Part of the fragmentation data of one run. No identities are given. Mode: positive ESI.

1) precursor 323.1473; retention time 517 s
{79.056, 45};{97.063, 53};{98.985, 41};{113.059, 51};{113.966, 52};{122.856, 58}
{123.119, 45};{130.996, 51};{145.105, 39};{150.065, 56};{152.030, 49};{163.120, 86}
{175.109, 39};{185.059, 56};{199.841, 48};{201.050, 45};{211.076, 53};{213.056, 101}
{213.089, 42};{217.053, 51};{226.093, 44};{227.144, 42};{235.089, 51};{239.044, 46}
{239.064, 44};{239.084, 62};{241.051, 105};{243.070, 95};{246.094, 41};{281.078, 502}
{282.082, 44};{290.093, 66};{297.109, 45};{299.095, 55};{321.139, 49};{323.147, 999}

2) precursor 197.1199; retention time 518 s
{79.056, 111};{81.068, 341};{82.981, 100};{85.066, 83};{90.965, 94};{94.046, 92}
{95.079, 92};{96.086, 111};{100.994, 78};{107.086, 142};{109.099, 50};{114.038, 80}
{115.868, 72};{121.106, 75};{123.117, 183};{128.063, 64};{131.001, 999};{133.100, 319}
{149.013, 952};{151.138, 92};{154.043, 103};{161.134, 75};{162.133, 97};{163.038, 80}
{165.069, 89};{167.023, 566};{170.052, 114};{171.081, 75};{173.045, 108};{178.109, 94}
{179.140, 92};{181.161, 47};{182.051, 75}

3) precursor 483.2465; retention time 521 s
{137.060, 43};{149.001, 83};{151.093, 43};{170.979, 44};{177.163, 49};{182.913, 48}
{187.035, 49};{189.052, 43};{196.988, 48};{200.986, 44};{201.052, 118};{216.951, 54}
{217.983, 44};{229.083, 89};{233.119, 49};{251.070, 69};{253.087, 69};{259.092, 80}
{261.110, 62};{267.059, 49};{270.102, 61};{283.182, 92};{301.210, 48};{313.151, 45}
{316.251, 66};{319.186, 43};{353.196, 61};{379.780, 44};{437.201, 175};{438.205, 93}
{449.247, 58};{467.197, 44};{477.219, 76};{481.238, 140};{481.365, 124};{483.247, 999}

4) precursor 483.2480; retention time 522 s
{90.054, 64};{158.107, 74};{170.979, 59};{171.987, 61};{177.058, 61};{179.110, 61}
{190.058, 54};{199.026, 55};{213.016, 61};{229.050, 57};{238.115, 83};{245.014, 55}
{251.071, 268};{251.994, 55};{252.073, 114};{253.075, 73};{253.102, 119};{254.022, 69}
{257.014, 67};{257.191, 76};{274.961, 57};{280.162, 55};{291.158, 61};{313.199, 59}
{334.130, 61};{336.987, 61};{337.276, 61};{339.231, 69};{355.068, 61};{369.117, 125}
{419.661, 62};{437.206, 248};{438.229, 83};{438.653, 66};{481.268, 130};{483.247, 999}

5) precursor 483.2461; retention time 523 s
{90.974, 98};{121.096, 56};{124.935, 56};{142.958, 50};{158.930, 90};{161.064, 58}
{165.067, 66};{168.126, 73};{170.976, 96};{186.075, 58};{229.090, 76};{239.035, 58}
{242.022, 56};{243.038, 50};{245.118, 98};{252.064, 81};{252.088, 52};{257.070, 52}
{259.108, 73};{266.069, 61};{281.058, 49};{281.105, 50};{282.090, 78};{283.178, 66}
{304.037, 76};{320.196, 50};{345.235, 50};{347.005, 84};{375.162, 53};{377.113, 59}
{378.111, 67};{437.199, 317};{445.056, 61};{477.219, 67};{481.276, 70};{483.248, 999}

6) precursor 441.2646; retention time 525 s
{83.086, 26};{95.086, 36};{95.893, 17};{98.984, 79};{109.101, 20};{110.038, 24}
{123.037, 18};{124.048, 28};{127.015, 68};{137.056, 79};{155.011, 188};{156.038, 16}
{182.056, 32};{183.042, 771};{184.046, 102};{201.054, 78};{272.072, 19};{273.077, 152}
{274.079, 64};{275.077, 16};{313.274, 750};{314.278, 148};{319.195, 89};{320.199, 22}
{337.206, 183};{338.206, 41};{355.213, 30};{377.263, 19};{393.234, 82};{394.232, 23}
{421.272, 56};{422.281, 19};{439.193, 26};{439.246, 93};{439.289, 22};{441.264, 999}

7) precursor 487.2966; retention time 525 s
{113.016, 43};{130.991, 60};{148.999, 108};{159.078, 44};{167.020, 55};{228.070, 46}
{229.085, 90};{238.118, 39};{253.120, 39};{254.050, 41};{259.100, 86};{263.047, 838}
{264.047, 130};{277.211, 38};{311.159, 269};{311.661, 101};{319.109, 641};{319.197, 128}
{319.904, 39};{320.110, 70};{323.193, 42};{337.204, 306};{340.308, 43};{374.258, 522}
{374.756, 167};{374.799, 44};{375.172, 999};{375.259, 92};{376.179, 159};{377.170, 42}
{431.234, 950};{432.237, 238};{433.245, 84};{485.257, 77};{485.325, 89};{487.293, 839}

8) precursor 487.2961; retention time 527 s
{81.070, 46};{86.095, 46};{109.106, 29};{121.100, 30};{123.115, 33};{148.997, 306}
{167.007, 34};{177.057, 40};{179.075, 40};{191.096, 32};{223.036, 38};{229.086, 43}
{259.105, 65};{260.104, 35};{263.046, 521};{264.050, 103};{284.090, 38};{286.045, 32}
{311.161, 98};{311.660, 33};{319.107, 406};{319.202, 46};{320.112, 152};{337.208, 88}
{339.274, 70};{339.299, 52};{340.289, 46};{361.262, 45};{374.256, 137};{374.756, 116}
{375.172, 999};{376.174, 169};{431.236, 521};{432.239, 147};{484.426, 56};{485.259, 50}

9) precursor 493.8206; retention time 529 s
{181.065, 20};{181.090, 16};{183.097, 15};{190.097, 18};{234.126, 16};{251.068, 29}
{252.089, 15};{259.167, 16};{265.085, 76};{267.096, 44};{285.121, 25};{297.186, 18}
{297.698, 23};{300.040, 18};{310.195, 34};{311.696, 16};{314.222, 16};{330.189, 16}
{344.232, 22};{352.224, 22};{358.217, 17};{366.739, 39};{367.240, 19};{378.737, 31}
{395.285, 16};{423.289, 24};{430.280, 20};{437.288, 38};{452.287, 18};{459.685, 19}
{470.816, 18};{479.831, 29};{480.333, 30};{484.818, 16};{491.297, 77};{493.820, 999}

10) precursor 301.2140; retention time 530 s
{105.069, 39};{107.084, 38};{116.030, 71};{119.050, 36};{135.087, 42};{139.059, 38}
{140.929, 37};{143.049, 47};{149.012, 29};{149.126, 36};{163.046, 30};{164.035, 47}
{167.069, 29};{167.099, 29};{169.100, 40};{175.037, 83};{176.042, 38};{178.056, 36}
{188.043, 37};{197.091, 55};{209.050, 38};{217.063, 35};{229.052, 33};{231.098, 168}
{231.975, 28};{232.104, 55};{235.107, 55};{242.147, 32};{245.111, 42};{245.129, 35}
{264.239, 28};{269.076, 28};{275.015, 36};{282.272, 42};{287.082, 35};{301.216, 999}

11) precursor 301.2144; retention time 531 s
{107.048, 79};{107.085, 63};{123.115, 119};{135.080, 67};{136.086, 67};{139.143, 54}
{147.046, 61};{157.052, 79};{163.042, 77};{163.075, 73};{164.037, 84};{175.042, 328}
{176.038, 52};{181.081, 50};{181.122, 86};{187.039, 79};{188.010, 77};{189.989, 84}
{193.015, 61};{195.107, 67};{199.093, 84};{213.054, 50};{225.040, 54};{225.182, 84}
{231.108, 119};{232.107, 109};{241.138, 69};{249.980, 73};{253.017, 61};{263.061, 86}
{264.061, 82};{281.072, 65};{281.153, 146};{290.083, 134};{299.150, 77};{301.212, 999}

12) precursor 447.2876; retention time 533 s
{98.985, 140};{145.029, 345};{149.063, 425};{151.078, 476};{155.012, 999};{168.064, 140}
{177.053, 649};{178.062, 149};{182.941, 154};{182.973, 219};{183.045, 420};{184.113, 159}
{187.030, 159};{187.110, 191};{203.178, 205};{217.077, 196};{229.085, 182};{249.100, 238}
{251.143, 149};{263.244, 140};{275.169, 154};{275.264, 145};{277.150, 140};{298.116, 149}
{317.193, 163};{355.041, 140};{361.163, 149};{371.707, 145};{391.202, 168};{405.187, 140}
{429.137, 205};{430.313, 149};{431.351, 168};{432.332, 154};{445.312, 182};{445.351, 420}

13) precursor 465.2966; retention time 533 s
{109.103, 23};{121.100, 34};{127.013, 24};{155.009, 36};{183.042, 169};{201.051, 67}
{337.271, 51};{339.290, 999};{340.292, 245};{341.290, 35};{447.287, 23};{463.337, 23}

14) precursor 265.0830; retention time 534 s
{84.959, 100};{86.938, 54};{134.058, 118};{141.026, 89};{159.047, 203};{167.067, 78}
{182.057, 111};{195.054, 114};{204.149, 132};{205.013, 189};{205.089, 89};{212.149, 168}
{239.042, 103};{248.055, 161};{265.085, 999}

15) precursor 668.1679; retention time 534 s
{181.082, 49};{345.241, 148};{349.147, 57};{449.085, 73};{450.089, 107};{452.088, 53}
{462.074, 44};{464.112, 55};{465.110, 97};{466.118, 86};{478.082, 74};{479.112, 82}
{480.138, 242};{481.134, 59};{482.134, 73};{483.145, 68};{492.098, 85};{494.102, 56}
{505.100, 54};{506.117, 176};{507.130, 62};{508.131, 195};{509.130, 79};{510.133, 75}
{520.098, 198};{522.098, 128};{535.112, 55};{536.125, 65};{538.117, 63};{580.171, 80}
{608.147, 999};{609.151, 309};{610.147, 429};{611.150, 131};{612.155, 59};{668.173, 276}

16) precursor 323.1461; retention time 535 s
{91.054, 47};{123.045, 59};{129.068, 36};{133.103, 59};{136.028, 46};{136.985, 60}
{165.067, 40};{187.041, 42};{209.191, 42};{211.072, 57};{213.055, 82};{222.067, 37}
{225.102, 55};{227.069, 80};{231.072, 39};{238.093, 52};{239.070, 80};{241.044, 80}
{248.060, 39};{255.063, 75};{257.013, 37};{266.156, 46};{267.127, 40};{271.095, 44}
{280.111, 53};{281.079, 139};{281.115, 88};{282.107, 69};{284.901, 49};{286.885, 40}
{290.092, 47};{297.112, 88};{301.130, 69};{314.237, 72};{321.204, 76};{323.146, 999}

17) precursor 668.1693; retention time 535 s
{123.120, 32};{183.107, 32};{213.048, 40};{221.158, 36};{243.169, 39};{345.242, 118}
{349.145, 75};{437.194, 51};{461.080, 32};{464.093, 48};{465.102, 39};{466.117, 31}
{479.100, 56};{480.140, 119};{482.131, 36};{483.143, 33};{494.104, 40};{506.113, 80}
{508.127, 161};{509.126, 55};{510.146, 69};{520.087, 80};{521.098, 39};{522.094, 99}
{534.114, 48};{535.116, 88};{536.120, 85};{551.160, 39};{552.153, 54};{565.283, 35}
{580.158, 32};{608.148, 999};{609.150, 438};{610.148, 334};{611.147, 118};{668.166, 595}

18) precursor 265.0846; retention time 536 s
{84.959, 508};{128.988, 578};{134.095, 543};{177.051, 859};{178.054, 421};{185.127, 613}
{209.071, 999};{224.122, 596};{231.213, 508};{244.046, 403};{244.160, 596};{247.113, 526}
{249.265, 666};{259.105, 350}

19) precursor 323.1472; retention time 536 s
{96.092, 46};{123.041, 46};{129.072, 37};{133.064, 48};{145.099, 53};{171.071, 59}
{175.997, 49};{183.076, 44};{191.036, 40};{191.072, 40};{201.050, 34};{203.037, 38}
{213.057, 106};{213.093, 34};{215.070, 38};{219.025, 48};{227.070, 73};{228.923, 44}
{229.086, 47};{241.049, 97};{249.908, 35};{253.089, 105};{254.096, 35};{257.111, 42}
{265.085, 38};{266.110, 35};{271.088, 51};{281.083, 360};{281.183, 43};{282.076, 100}
{283.082, 54};{291.153, 43};{297.116, 107};{299.089, 78};{311.111, 86};{323.147, 999}

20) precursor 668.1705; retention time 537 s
{81.033, 162};{97.069, 147};{126.058, 144};{208.981, 172};{231.052, 151};{235.090, 216}
{243.169, 244};{244.176, 241};{258.977, 140};{277.949, 158};{279.227, 151};{285.065, 162}
{310.962, 180};{311.087, 151};{343.177, 140};{343.227, 165};{345.246, 636};{349.144, 356}
{367.151, 140};{436.111, 176};{464.274, 144};{466.118, 190};{478.098, 190};{483.148, 176}
{506.126, 298};{508.131, 255};{520.100, 137};{582.153, 201};{608.143, 999};{609.153, 478}
{610.148, 787};{611.152, 244};{624.149, 165};{627.275, 190};{661.898, 151};{668.180, 801}

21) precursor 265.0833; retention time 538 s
{117.955, 57};{118.030, 118};{123.040, 86};{128.848, 73};{151.114, 83};{159.030, 89}
{177.059, 143};{187.037, 67};{199.077, 73};{205.133, 134};{206.884, 64};{207.029, 127}
{211.104, 86};{212.202, 134};{218.073, 169};{219.084, 172};{221.149, 108};{226.037, 83}
{233.986, 111};{252.013, 89};{262.187, 92};{265.081, 999}

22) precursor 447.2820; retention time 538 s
{95.088, 199};{98.988, 187};{124.990, 126};{147.117, 232};{149.134, 187};{151.078, 337}
{155.018, 171};{162.105, 130};{164.943, 114};{177.040, 154};{177.063, 154};{183.041, 999}
{184.044, 130};{201.054, 138};{201.083, 130};{213.043, 130};{214.100, 195};{223.096, 191}
{228.181, 150};{231.090, 166};{245.103, 126};{251.058, 183};{259.097, 122};{286.041, 130}
{288.905, 154};{305.046, 158};{305.155, 142};{327.977, 146};{329.205, 106};{335.685, 114}
{361.224, 118};{371.103, 106};{380.235, 158};{435.074, 138};{445.223, 130};{445.288, 110}

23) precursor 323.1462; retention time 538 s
{98.979, 70};{114.920, 63};{151.066, 68};{165.129, 61};{173.066, 79};{176.947, 77}
{183.084, 197};{184.052, 93};{185.076, 68};{187.094, 84};{191.107, 68};{211.070, 120}
{213.054, 109};{225.058, 59};{225.086, 109};{227.066, 129};{229.049, 68};{235.985, 79}
{239.068, 106};{241.047, 91};{241.114, 66};{243.093, 68};{251.020, 77};{255.071, 229}
{267.035, 59};{271.092, 84};{281.075, 349};{284.995, 59};{285.106, 125};{290.078, 77}
{292.099, 77};{297.112, 111};{299.088, 86};{305.176, 86};{321.242, 72};{323.146, 999}

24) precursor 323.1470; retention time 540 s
{95.086, 58};{109.025, 51};{125.020, 40};{135.076, 38};{136.052, 45};{141.063, 48}
{159.048, 42};{161.033, 45};{174.100, 58};{176.041, 86};{179.074, 38};{180.985, 45}
{198.068, 42};{200.087, 55};{201.128, 63};{213.036, 38};{215.034, 42};{220.178, 41}
{225.085, 45};{227.065, 45};{229.061, 49};{229.092, 58};{241.049, 158};{253.081, 38}
{255.071, 58};{259.096, 53};{266.251, 42};{271.099, 66};{272.073, 73};{281.074, 147}
{282.076, 84};{290.074, 88};{290.708, 52};{291.150, 38};{297.113, 82};{323.147, 999}

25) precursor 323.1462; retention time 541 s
{85.932, 59};{98.978, 46};{105.063, 58};{110.030, 53};{129.068, 50};{155.084, 72}
{175.115, 59};{187.079, 61};{203.181, 50};{205.083, 56};{209.090, 52};{213.059, 77}
{229.051, 86};{239.067, 81};{241.049, 160};{241.087, 50};{244.107, 61};{245.125, 102}
{253.082, 77};{253.116, 52};{254.052, 53};{266.102, 53};{267.129, 52};{281.081, 641}
{282.079, 126};{285.108, 62};{290.083, 61};{297.125, 61};{298.064, 52};{299.094, 90}
{300.093, 52};{301.177, 52};{302.131, 56};{310.108, 47};{321.249, 58};{323.149, 999}

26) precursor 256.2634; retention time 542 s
{88.074, 51};{97.062, 8};{100.076, 7};{102.091, 20};{115.959, 9};{130.119, 12}
{137.093, 7};{146.039, 8};{147.046, 7};{161.057, 12};{161.088, 9};{173.058, 10}
{177.053, 23};{189.056, 13};{200.044, 9};{201.054, 40};{202.025, 16};{204.115, 8}
{205.052, 29};{211.073, 7};{213.056, 20};{215.066, 25};{216.080, 7};{217.051, 22}
{217.085, 21};{226.063, 10};{227.071, 91};{229.049, 242};{230.062, 10};{230.091, 12}
{231.106, 13};{243.066, 35};{244.082, 13};{250.063, 8};{253.028, 8};{256.265, 999}

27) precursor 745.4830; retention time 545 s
{135.118, 161};{148.995, 327};{200.983, 265};{207.067, 138};{211.105, 169};{215.036, 169}
{220.999, 127};{227.036, 135};{251.030, 135};{306.285, 192};{307.281, 238};{308.290, 150}
{313.195, 161};{313.259, 177};{321.960, 131};{327.163, 192};{332.211, 127};{350.918, 173}
{361.120, 184};{389.256, 161};{401.169, 146};{411.270, 192};{415.240, 365};{417.166, 161}
{457.216, 154};{509.727, 177};{561.554, 150};{571.242, 188};{571.469, 158};{575.110, 169}
{587.177, 173};{597.504, 138};{599.500, 135};{611.376, 138};{619.465, 246};{745.481, 999}

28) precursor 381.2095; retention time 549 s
{109.107, 90};{111.084, 70};{124.124, 112};{145.069, 88};{173.095, 135};{183.045, 74}
{187.039, 99};{211.074, 72};{214.996, 83};{215.033, 77};{219.207, 99};{228.041, 135}
{229.096, 81};{241.073, 103};{242.012, 83};{243.101, 79};{254.124, 117};{257.081, 254}
{259.096, 74};{260.106, 74};{264.056, 97};{265.112, 97};{268.142, 72};{273.042, 88}
{275.065, 88};{283.090, 81};{293.960, 81};{297.005, 90};{311.186, 171};{313.147, 999}
{314.164, 108};{329.208, 88};{338.210, 83};{371.109, 81};{372.102, 74};{379.168, 74}

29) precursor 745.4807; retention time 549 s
{121.106, 155};{123.043, 135};{147.116, 183};{148.997, 680};{165.055, 155};{169.021, 159}
{179.066, 175};{181.069, 147};{243.064, 191};{274.946, 151};{281.086, 207};{291.162, 159}
{299.122, 143};{306.298, 255};{339.202, 139};{350.198, 191};{385.235, 147};{392.065, 167}
{394.954, 155};{399.177, 143};{467.246, 183};{521.645, 159};{534.749, 183};{540.977, 143}
{576.231, 143};{584.132, 147};{597.477, 247};{603.376, 163};{619.477, 414};{650.029, 151}
{652.185, 227};{716.209, 139};{718.511, 159};{720.981, 175};{743.479, 143};{745.486, 999}

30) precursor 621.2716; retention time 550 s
{293.065, 48};{330.093, 27};{389.224, 27};{398.201, 30};{402.174, 42};{403.192, 32}
{405.212, 56};{406.211, 32};{415.247, 27};{418.186, 52};{419.217, 52};{420.239, 48}
{422.458, 32};{432.240, 27};{433.199, 86};{434.208, 31};{447.217, 92};{448.232, 109}
{461.230, 46};{463.215, 30};{475.207, 42};{476.244, 27};{497.996, 28};{515.743, 30}
{519.246, 40};{520.244, 73};{521.253, 120};{522.254, 64};{533.233, 42};{547.233, 169}
{548.236, 57};{549.247, 95};{578.194, 35};{593.277, 60};{594.277, 35};{621.270, 999}

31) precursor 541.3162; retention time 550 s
{112.992, 86};{138.098, 77};{156.039, 86};{157.010, 86};{159.032, 75};{164.965, 137}
{172.986, 75};{197.050, 93};{210.085, 268};{214.055, 98};{252.051, 93};{260.104, 91}
{261.170, 128};{269.154, 79};{270.094, 130};{272.094, 100};{281.050, 128};{281.082, 510}
{282.086, 82};{295.196, 75};{299.086, 221};{311.144, 165};{321.174, 84};{324.147, 91}
{344.142, 98};{345.235, 79};{373.131, 263};{419.125, 77};{432.253, 82};{481.323, 84}
{497.363, 77};{504.332, 77};{509.785, 77};{538.469, 95};{539.292, 205};{541.315, 999}

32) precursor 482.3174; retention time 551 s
{123.043, 63};{123.080, 65};{131.068, 70};{138.032, 76};{154.992, 61};{175.033, 83}
{188.098, 76};{229.084, 90};{229.143, 68};{233.194, 85};{237.105, 63};{243.091, 65}
{245.122, 70};{251.066, 328};{251.130, 83};{252.074, 243};{257.254, 65};{259.091, 72}
{269.074, 137};{270.076, 68};{295.158, 76};{295.195, 83};{299.165, 85};{308.155, 83}
{314.277, 77};{344.113, 72};{350.262, 79};{352.248, 70};{370.151, 97};{377.195, 67}
{396.192, 68};{411.098, 63};{437.215, 187};{450.243, 65};{480.298, 70};{482.314, 999}

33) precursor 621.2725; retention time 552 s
{405.209, 23};{417.205, 22};{418.174, 20};{419.184, 25};{419.222, 31};{431.185, 30}
{432.195, 24};{433.202, 64};{434.200, 18};{445.200, 28};{446.208, 45};{447.215, 64}
{448.228, 30};{459.222, 28};{461.203, 26};{462.197, 19};{474.204, 58};{475.207, 57}
{475.240, 34};{476.220, 20};{491.224, 17};{493.271, 17};{501.213, 18};{503.246, 20}
{519.237, 75};{520.242, 35};{521.255, 74};{522.259, 34};{547.236, 117};{548.233, 57}
{549.256, 34};{550.258, 38};{575.251, 30};{593.276, 77};{594.280, 43};{621.272, 999}

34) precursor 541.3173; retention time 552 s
{108.089, 45};{123.040, 72};{137.056, 94};{181.084, 45};{182.056, 53};{195.058, 39}
{209.085, 94};{210.087, 45};{223.087, 33};{265.138, 53};{266.152, 40};{281.082, 227}
{282.083, 35};{293.166, 49};{298.137, 40};{299.094, 36};{313.214, 45};{313.268, 37}
{331.046, 36};{350.211, 41};{350.252, 32};{363.255, 38};{369.161, 45};{371.104, 43}
{372.126, 36};{373.133, 190};{374.139, 58};{425.720, 33};{437.104, 35};{449.161, 37}
{457.207, 38};{497.308, 55};{523.357, 35};{527.701, 36};{539.289, 123};{541.319, 999}

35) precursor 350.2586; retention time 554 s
{93.071, 199};{95.017, 142};{95.084, 134};{97.103, 126};{131.003, 103};{137.023, 100}
{150.094, 130};{159.042, 119};{165.166, 138};{167.021, 126};{207.113, 130};{223.053, 176}
{229.045, 142};{229.088, 84};{231.143, 142};{235.076, 107};{239.242, 142};{243.064, 145}
{245.117, 153};{263.137, 111};{270.235, 126};{273.064, 100};{293.083, 126};{295.177, 130}
{303.962, 130};{307.181, 115};{313.199, 115};{313.273, 218};{314.273, 157};{315.000, 107}
{317.683, 96};{327.166, 126};{329.195, 84};{331.210, 176};{332.675, 165};{350.260, 999}

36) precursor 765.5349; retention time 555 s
{87.044, 15};{90.974, 15};{125.057, 13};{148.995, 14};{167.071, 14};{196.110, 15}
{200.983, 22};{295.194, 16};{300.116, 18};{317.177, 35};{318.179, 14};{325.147, 14}
{337.283, 18};{341.200, 13};{357.068, 15};{404.131, 16};{407.142, 18};{437.202, 13}
{439.237, 14};{439.326, 13};{441.109, 14};{457.217, 13};{473.193, 13};{504.283, 13}
{509.235, 14};{510.601, 13};{605.457, 14};{686.854, 14};{716.173, 14};{736.826, 14}
{737.383, 14};{762.522, 14};{763.504, 22};{763.539, 16};{763.782, 15};{765.533, 999}

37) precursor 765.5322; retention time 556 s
{95.085, 16};{129.063, 8};{131.002, 10};{140.993, 7};{175.038, 7};{183.064, 7}
{202.939, 9};{278.026, 8};{281.078, 7};{281.117, 7};{331.210, 7};{336.221, 7}
{350.163, 10};{396.060, 9};{401.103, 8};{426.186, 7};{433.259, 8};{444.886, 7}
{460.076, 7};{478.182, 9};{481.252, 7};{482.365, 7};{482.563, 8};{502.555, 7}
{521.081, 7};{529.665, 7};{533.334, 8};{539.249, 7};{564.699, 8};{680.488, 10}
{760.894, 8};{761.427, 7};{762.578, 8};{762.625, 13};{763.456, 19};{765.531, 999}

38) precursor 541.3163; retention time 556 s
{91.043, 78};{123.040, 49};{125.053, 51};{127.041, 63};{175.150, 52};{181.048, 57}
{182.066, 73};{201.992, 57};{211.094, 54};{223.096, 115};{227.196, 52};{229.085, 60}
{259.099, 84};{259.153, 48};{265.141, 136};{275.129, 57};{281.079, 320};{282.081, 161}
{299.086, 99};{306.113, 70};{323.149, 85};{324.153, 48};{328.069, 72};{331.042, 55}
{335.158, 63};{373.127, 271};{387.112, 51};{392.887, 51};{408.658, 48};{424.237, 78}
{425.697, 52};{426.136, 69};{428.131, 54};{527.353, 54};{538.303, 91};{541.313, 999}

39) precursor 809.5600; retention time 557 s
{83.085, 44};{89.059, 40};{248.117, 48};{256.118, 53};{261.187, 43};{291.209, 43}
{312.825, 80};{322.149, 37};{326.828, 37};{331.211, 38};{365.256, 40};{367.243, 37}
{368.249, 52};{480.354, 83};{482.375, 47};{486.143, 41};{487.934, 54};{500.335, 50}
{522.036, 46};{523.068, 43};{524.184, 41};{532.583, 58};{538.175, 48};{547.408, 38}
{555.564, 38};{555.825, 43};{580.236, 46};{625.453, 58};{642.940, 58};{652.114, 41}
{657.237, 43};{683.448, 38};{705.117, 43};{805.540, 44};{806.407, 52};{809.559, 999}

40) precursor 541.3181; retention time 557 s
{90.978, 46};{98.921, 43};{121.999, 51};{124.048, 175};{141.038, 47};{163.943, 48}
{188.920, 47};{195.005, 47};{201.039, 43};{210.079, 47};{223.098, 87};{224.109, 61}
{227.098, 42};{229.087, 136};{238.114, 42};{244.071, 49};{244.103, 42};{259.091, 255}
{265.146, 124};{281.075, 330};{281.108, 71};{282.084, 60};{283.091, 57};{304.067, 47}
{309.134, 81};{321.134, 65};{323.042, 57};{373.132, 385};{374.132, 55};{427.201, 48}
{453.308, 43};{471.205, 62};{507.054, 51};{526.351, 76};{539.290, 60};{541.317, 999}

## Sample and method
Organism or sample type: Citrus sinensis
Mass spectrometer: maXis 4G
Preparation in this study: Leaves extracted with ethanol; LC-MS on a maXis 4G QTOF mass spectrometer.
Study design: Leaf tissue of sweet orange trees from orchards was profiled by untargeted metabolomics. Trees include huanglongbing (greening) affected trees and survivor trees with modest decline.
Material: leaf
Method: maXis 4G LC-MS
Extract: ethanol
Title: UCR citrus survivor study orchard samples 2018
